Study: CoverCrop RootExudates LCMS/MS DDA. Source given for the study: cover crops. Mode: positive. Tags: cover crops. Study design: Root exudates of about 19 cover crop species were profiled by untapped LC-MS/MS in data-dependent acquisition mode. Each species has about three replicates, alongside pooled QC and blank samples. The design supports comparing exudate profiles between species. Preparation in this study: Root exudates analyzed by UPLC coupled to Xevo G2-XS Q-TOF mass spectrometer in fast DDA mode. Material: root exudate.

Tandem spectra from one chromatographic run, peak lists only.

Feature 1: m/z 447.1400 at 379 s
mz_array = np.array([114.0961,125.0642,133.1001,149.0251,171.0006,196.1694,199.0231,203.1430,207.0652,224.1484,247.0557,247.0712,248.0608,265.1110,265.1300,270.1470,303.2061,327.1154])
intensity_array = np.array([12,9,8,68,6,6,9,6,100,6,27,10,8,23,10,6,11,9])

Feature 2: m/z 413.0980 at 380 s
mz_array = np.array([149.0234,207.0663])
intensity_array = np.array([100,25])

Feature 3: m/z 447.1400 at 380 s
mz_array = np.array([106.0801,111.0503,114.0899,137.0649,149.0240,149.0335,201.1079,207.0659,207.0773,208.1433,210.1779,238.0833,247.0566,265.1081,305.1115,322.2562,406.1839,429.2201])
intensity_array = np.array([10,11,14,17,100,13,20,82,28,10,12,11,56,57,13,15,15,13])

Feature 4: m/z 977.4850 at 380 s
mz_array = np.array([400.2825,637.3675,719.8535,854.4998,915.3392,928.8085,959.2961,977.4734])
intensity_array = np.array([1,2,1,2,1,1,1,100])

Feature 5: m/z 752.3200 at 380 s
mz_array = np.array([146.0598,399.1652,470.2278,470.2464,498.2332,498.2502,499.2403,516.2431,517.2570,526.2319,544.2369,544.2638,545.2455,627.9611,725.3411,734.3143,734.3398,752.3166])
intensity_array = np.array([56,23,22,25,31,55,15,21,24,44,100,17,19,15,15,55,22,59])

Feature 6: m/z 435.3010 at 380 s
mz_array = np.array([121.1034,149.0264,149.1311,151.0444,162.1060,189.1649,199.1478,207.0642,224.2025,225.1695,251.0965,280.1039,347.2325,349.1430,392.2464,395.0775,417.3232,435.3034])
intensity_array = np.array([19,33,20,18,19,20,20,26,18,27,18,28,18,18,19,100,30,45])

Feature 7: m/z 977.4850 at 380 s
mz_array = np.array([85.0365,118.0928,209.9018,438.2042,443.2168,507.1304,548.2043,598.3467,607.2334,649.1340,681.3867,940.8428,955.2950,961.0591,963.7031,972.1498,974.0162,977.4730])
intensity_array = np.array([2,1,1,1,1,1,1,1,1,1,1,1,1,1,1,1,1,100])

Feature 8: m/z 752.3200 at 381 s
mz_array = np.array([146.0540,174.0564,185.0762,379.6613,399.1634,400.1732,418.0487,481.2133,498.2341,500.2382,509.2122,516.2546,544.2473,545.2493,717.2631,723.3836,734.3153,752.3138])
intensity_array = np.array([18,20,35,27,31,20,28,23,84,20,22,48,100,44,26,27,20,28])

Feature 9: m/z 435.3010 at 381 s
mz_array = np.array([91.0541,149.0272,157.1165,159.1180,207.0571,207.0709,220.1376,229.0437,229.0601,289.1310,290.2198,291.1536,291.2073,355.0034,359.0285,378.1379,395.0758,396.0901])
intensity_array = np.array([7,13,7,13,12,45,7,28,14,11,8,7,7,10,16,8,100,9])

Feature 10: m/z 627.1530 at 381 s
mz_array = np.array([149.0205,149.0305,207.0663,207.0743,247.0574,265.1098,363.0706,375.1103,403.1013,403.1223,404.1015,511.1587,511.1876])
intensity_array = np.array([9,8,14,5,5,100,10,19,53,8,9,13,5])

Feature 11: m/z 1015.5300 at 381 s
mz_array = np.array([147.0657,305.0904,387.2592,405.3536,423.3526,423.3671,424.3748,495.3346,495.3585,496.3588,513.3585,513.3836,514.3630,581.3864,671.3910,689.3928,869.4666,1015.5350])
intensity_array = np.array([12,8,8,10,12,43,9,14,21,9,100,17,25,33,21,10,11,15])

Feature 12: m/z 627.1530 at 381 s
mz_array = np.array([149.0237,207.0639,265.1082,266.1156,363.0800,375.1100,403.1020,404.1014,511.1584,609.1680])
intensity_array = np.array([19,16,100,8,6,11,72,6,15,5])
